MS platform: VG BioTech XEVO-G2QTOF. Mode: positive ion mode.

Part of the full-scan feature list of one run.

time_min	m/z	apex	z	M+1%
3.79	827.328	1.1e3	-	-
3.79	543.227	1.0e3	-	-
3.80	619.744	1.7e3	1	52
3.80	815.824	1.0e3	-	-
3.80	603.264	6.2e2	-	-
3.80	808.838	6.1e2	1	17
3.80	260.082	5.9e2	-	-
3.80	806.405	1.1e3	-	-
3.80	449.108	1.0e3	-	-
3.80	227.128	7.2e2	-	-
3.80	325.113	7.2e2	-	-
3.80	808.866	5.8e2	-	-
3.80	843.292	8.5e2	-	-
3.80	396.189	7.3e2	-	-
3.80	414.164	1.0e3	-	-
3.80	545.239	6.3e2	-	-
3.80	211.058	1.0e3	-	-
3.81	933.252	8.8e2	1	41
3.81	619.752	9.8e2	-	-
3.81	201.164	6.2e2	-	-
3.81	827.319	6.4e2	1	44
3.81	933.268	1.3e3	-	-
3.81	115.042	6.6e2	-	-
3.81	339.107	8.0e2	-	-
3.81	422.149	6.1e2	-	-
3.82	217.074	8.5e2	-	-
3.83	163.039	1.2e3	-	-
3.83	217.070	5.9e2	-	-
3.83	427.139	5.6e2	-	-
3.83	543.234	6.6e2	-	-
3.83	606.272	5.8e2	-	-
3.84	225.167	6.3e2	-	-
3.84	339.106	9.7e2	1	25
3.84	167.104	6.8e2	-	-
3.85	225.164	7.0e2	-	-
3.85	371.148	9.9e2	1	29
3.85	163.038	6.5e2	-	-
3.86	107.086	8.7e2	-	-
3.86	153.127	1.6e3	-	-
3.86	502.302	7.8e2	-	-
